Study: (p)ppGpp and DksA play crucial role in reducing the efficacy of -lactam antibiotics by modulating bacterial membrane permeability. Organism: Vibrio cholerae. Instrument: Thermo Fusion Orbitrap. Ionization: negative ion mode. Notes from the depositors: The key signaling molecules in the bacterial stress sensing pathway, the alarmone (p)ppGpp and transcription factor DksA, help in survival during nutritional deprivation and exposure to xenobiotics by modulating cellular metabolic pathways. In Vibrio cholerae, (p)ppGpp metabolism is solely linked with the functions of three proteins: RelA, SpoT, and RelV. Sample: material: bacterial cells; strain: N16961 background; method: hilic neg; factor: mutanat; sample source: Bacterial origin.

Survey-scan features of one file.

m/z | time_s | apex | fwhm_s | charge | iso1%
98.9667 | 699 | 5.0e4 | 7 | - | -
173.0819 | 699 | 5.5e3 | 36 | - | -
624.7464 | 699 | 5.2e3 | 37 | - | -
272.9697 | 701 | 5.6e3 | 48 | - | -
476.8817 | 701 | 4.7e3 | 14 | - | -
372.8127 | 703 | 7.7e3 | 177 | - | -
392.7970 | 703 | 5.0e3 | 39 | - | -
143.0712 | 705 | 4.1e4 | 250 | - | -
83.0249 | 705 | 3.4e4 | 259 | - | -
102.9566 | 705 | 5.0e3 | 67 | - | -
514.8186 | 708 | 5.8e3 | 37 | - | -
406.9495 | 708 | 5.6e3 | 168 | - | -
139.0511 | 708 | 5.5e3 | 119 | - | -
130.9571 | 708 | 5.3e3 | 78 | - | -
123.0198 | 708 | 4.9e3 | 268 | - | -
94.0296 | 710 | 5.4e3 | 140 | - | -
530.8500 | 710 | 5.2e3 | 29 | - | -
130.0409 | 710 | 4.7e3 | 11 | - | -
115.0399 | 712 | 3.5e4 | 11 | - | -
384.7839 | 712 | 5.3e3 | 59 | - | -
98.9667 | 714 | 4.9e4 | 23 | - | -
490.8574 | 714 | 1.2e4 | 402 | - | -
136.0402 | 714 | 7.5e3 | 29 | - | -
96.9599 | 714 | 6.8e3 | 105 | - | -
240.7982 | 714 | 6.4e3 | 68 | - | -
123.0086 | 714 | 5.2e3 | 53 | - | -
267.1968 | 714 | 5.2e3 | 27 | - | -
157.0512 | 714 | 5.2e3 | 76 | - | -
146.0457 | 716 | 5.1e3 | 41 | - | -
128.9594 | 721 | 6.9e3 | 287 | - | -
426.8004 | 721 | 6.0e3 | 21 | - | -
404.8124 | 721 | 5.1e3 | 55 | - | -
120.0565 | 721 | 4.7e3 | 60 | - | -
230.8454 | 724 | 4.8e3 | 11 | - | -
280.8876 | 726 | 8.6e3 | 462 | - | -
566.7696 | 726 | 5.9e3 | 190 | - | -
476.8626 | 726 | 4.8e3 | 53 | - | -
157.0869 | 730 | 3.5e4 | 80 | - | -
180.8399 | 730 | 6.6e3 | 32 | - | -
133.9496 | 730 | 4.6e3 | 30 | - | -
101.0242 | 732 | 5.1e4 | 57 | - | -
98.9667 | 732 | 4.8e4 | 9 | - | -
312.1722 | 732 | 7.2e3 | 64 | - | -
213.1860 | 732 | 5.5e3 | 41 | - | -
236.9713 | 732 | 5.1e3 | 328 | - | -
518.6984 | 732 | 5.0e3 | 101 | - | -
172.1059 | 732 | 4.8e3 | 204 | - | -
664.7648 | 737 | 5.5e3 | 113 | - | -
338.7755 | 739 | 6.5e3 | 135 | - | -
352.2131 | 739 | 4.8e3 | 71 | - | -
127.0011 | 740 | 3.7e4 | 16 | - | -
410.8263 | 740 | 5.0e3 | 62 | - | -
129.0556 | 744 | 3.7e4 | 32 | - | -
113.0606 | 744 | 7.2e3 | 62 | - | -
78.9187 | 744 | 6.4e3 | 126 | - | -
534.8480 | 744 | 5.3e3 | 21 | - | -
120.0565 | 744 | 5.0e3 | 127 | - | -
171.1026 | 746 | 3.5e4 | 101 | - | -
143.0712 | 746 | 3.5e4 | 51 | - | -
111.0086 | 746 | 4.8e3 | 14 | - | -
115.0399 | 751 | 3.8e4 | 56 | - | -
320.7469 | 751 | 5.2e3 | 174 | - | -
420.7214 | 753 | 5.5e3 | 103 | - | -
221.0667 | 753 | 5.0e3 | 60 | - | -
125.9000 | 755 | 5.9e3 | 41 | - | -
304.7729 | 755 | 4.8e3 | 14 | - | -
588.8346 | 756 | 8.8e3 | 384 | - | -
119.0249 | 756 | 6.9e3 | 386 | - | -
270.2158 | 756 | 5.1e3 | 112 | - | -
135.0310 | 760 | 5.9e3 | 85 | - | -
532.8422 | 760 | 4.7e3 | 18 | - | -
202.0288 | 760 | 4.6e3 | 83 | - | -
75.0086 | 762 | 3.2e4 | 67 | - | -
177.0920 | 762 | 4.8e3 | 28 | - | -
408.9466 | 762 | 4.6e3 | 23 | - | -
360.8227 | 763 | 1.0e4 | 237 | - | -
410.8262 | 763 | 5.5e3 | 41 | - | -
470.7898 | 763 | 5.1e3 | 39 | - | -
99.0198 | 763 | 4.9e3 | 60 | - | -
127.0011 | 765 | 3.8e4 | 21 | - | -
85.0293 | 767 | 5.9e3 | 41 | - | -
129.0192 | 767 | 5.1e3 | 338 | - | -
638.7232 | 767 | 4.8e3 | 67 | - | -
202.9604 | 769 | 5.3e3 | 271 | - | -
248.8688 | 769 | 4.6e3 | 69 | - | -
141.0920 | 770 | 4.9e3 | 280 | - | -
213.1496 | 772 | 7.3e3 | 174 | - | -
387.2756 | 772 | 6.3e3 | 69 | - | -
265.1481 | 772 | 5.9e3 | 92 | - | -
588.7513 | 772 | 5.3e3 | 88 | - | -
228.0082 | 772 | 5.2e3 | 106 | - | -
134.0471 | 774 | 3.4e4 | 23 | - | -
326.1108 | 774 | 6.2e3 | 122 | - | -
135.0310 | 774 | 5.7e3 | 46 | - | -
312.9269 | 774 | 4.8e3 | 192 | - | -
155.0461 | 774 | 4.8e3 | 86 | - | -
136.9414 | 774 | 4.7e3 | 135 | - | -
242.9855 | 776 | 7.1e3 | 99 | - | -
484.8419 | 777 | 6.7e3 | 35 | - | -
215.0328 | 777 | 5.5e3 | 145 | - | -
522.7796 | 777 | 4.7e3 | 67 | - | -
506.7481 | 777 | 4.6e3 | 36 | - | -
434.8647 | 779 | 4.7e3 | 60 | - | -
590.8145 | 781 | 5.1e3 | 28 | - | -
115.0399 | 783 | 3.8e4 | 12 | - | -
272.9697 | 783 | 5.7e3 | 246 | - | -
380.8894 | 783 | 5.3e3 | 55 | - | -
116.9723 | 786 | 5.2e4 | 22 | - | -
299.0025 | 786 | 5.7e3 | 445 | - | -
376.9638 | 786 | 4.7e3 | 66 | - | -
157.0869 | 792 | 3.4e4 | 23 | - | -
306.8535 | 792 | 5.3e3 | 60 | - | -
270.2158 | 792 | 4.9e3 | 90 | - | -
124.0514 | 793 | 5.3e3 | 39 | - | -
176.9810 | 793 | 4.9e3 | 76 | - | -
306.8353 | 793 | 4.8e3 | 91 | - | -
406.9496 | 793 | 4.7e3 | 29 | - | -
138.0307 | 793 | 4.6e3 | 63 | - | -
157.9941 | 795 | 5.4e4 | 184 | - | -
101.0242 | 795 | 5.1e4 | 37 | - | -
127.0011 | 795 | 3.7e4 | 30 | - | -
129.0555 | 795 | 3.5e4 | 20 | - | -
173.5488 | 795 | 5.6e3 | 14 | - | -
83.0249 | 797 | 3.2e4 | 79 | - | -
136.0515 | 797 | 7.0e3 | 74 | - | -
82.0296 | 797 | 5.8e3 | 134 | - | -
107.0249 | 799 | 5.5e3 | 75 | - | -
85.0041 | 799 | 5.1e3 | 60 | - | -
113.0242 | 802 | 9.3e3 | 171 | - | -
116.9723 | 804 | 5.1e4 | 11 | - | -
134.0471 | 804 | 3.4e4 | 72 | - | -
234.9759 | 804 | 1.2e4 | 701 | - | -
134.0358 | 804 | 5.1e3 | 228 | - | -
352.2132 | 804 | 4.6e3 | 104 | - | -
132.9818 | 806 | 1.1e4 | 415 | - | -
127.0011 | 808 | 3.3e4 | 11 | - | -
144.0746 | 808 | 5.1e3 | 46 | - | -
115.0399 | 810 | 3.7e4 | 25 | - | -
296.9013 | 810 | 1.5e4 | 708 | - | -
312.9327 | 811 | 7.1e3 | 148 | - | -
506.8888 | 813 | 7.4e3 | 87 | - | -
110.0246 | 813 | 7.3e3 | 314 | - | -
164.0208 | 813 | 5.7e3 | 102 | - | -
99.0449 | 813 | 4.7e3 | 70 | - | -
396.8578 | 813 | 4.7e3 | 91 | - | -
294.9032 | 817 | 5.2e4 | 738 | - | -
98.9667 | 817 | 4.9e4 | 12 | - | -
336.9712 | 817 | 5.1e3 | 196 | - | -
111.0086 | 817 | 4.9e3 | 77 | - | -
116.9723 | 818 | 5.3e4 | 21 | - | -
624.7463 | 818 | 5.6e3 | 77 | - | -
468.9238 | 818 | 4.8e3 | 37 | - | -
129.0556 | 820 | 3.8e4 | 16 | - | -
346.9284 | 820 | 5.4e3 | 81 | - | -
139.0511 | 820 | 5.0e3 | 97 | - | -
265.1481 | 820 | 4.8e3 | 75 | - | -
508.7460 | 820 | 4.7e3 | 24 | - | -
173.5508 | 822 | 4.7e3 | 7 | - | -
145.0505 | 824 | 8.6e3 | 50 | - | -
114.0559 | 824 | 5.0e3 | 180 | - | -
468.8105 | 827 | 9.6e3 | 171 | - | -
564.7899 | 829 | 9.8e3 | 351 | - | -
262.9553 | 829 | 5.1e3 | 44 | - | -
380.8895 | 830 | 6.6e3 | 33 | - | -
223.0201 | 830 | 4.8e3 | 125 | - | -
622.7497 | 832 | 6.2e3 | 55 | - | -
135.0310 | 832 | 4.7e3 | 28 | - | -
352.9193 | 834 | 5.0e3 | 28 | - | -
157.0869 | 836 | 3.6e4 | 155 | - | -
428.8569 | 836 | 5.0e3 | 107 | - | -
506.7481 | 837 | 4.7e3 | 96 | - | -
157.0509 | 839 | 5.1e3 | 63 | - | -
288.8875 | 841 | 1.1e4 | 540 | - | -
99.0198 | 841 | 5.4e3 | 156 | - | -
370.9468 | 841 | 4.8e3 | 17 | - | -
143.0712 | 843 | 4.0e4 | 72 | - | -
338.8935 | 843 | 6.0e3 | 56 | - | -
326.1108 | 844 | 5.4e3 | 21 | - | -
378.9045 | 844 | 5.2e3 | 21 | - | -
140.0351 | 844 | 5.2e3 | 197 | - | -
129.0304 | 844 | 4.7e3 | 49 | - | -
174.9924 | 850 | 3.8e4 | 614 | - | -
410.8263 | 850 | 4.6e3 | 42 | - | -
115.0399 | 853 | 4.2e4 | 32 | - | -
135.0310 | 853 | 5.2e3 | 51 | - | -
470.7899 | 853 | 4.7e3 | 125 | - | -
129.0556 | 855 | 3.9e4 | 33 | 1 | 9
116.9723 | 860 | 5.2e4 | 30 | - | -
98.9667 | 862 | 5.1e4 | 33 | - | -
588.7513 | 862 | 6.1e3 | 7 | - | -
132.0202 | 862 | 5.2e3 | 63 | - | -
83.0249 | 865 | 3.5e4 | 60 | - | -
101.0242 | 867 | 5.2e4 | 9 | - | -
159.1025 | 867 | 1.1e4 | 240 | - | -
185.0819 | 867 | 7.8e3 | 79 | - | -
686.8116 | 869 | 4.7e3 | 61 | - | -
116.9723 | 871 | 5.2e4 | 18 | - | -
202.9874 | 871 | 1.4e4 | 453 | - | -
640.7201 | 872 | 5.3e3 | 88 | - | -
670.8378 | 872 | 5.2e3 | 90 | - | -
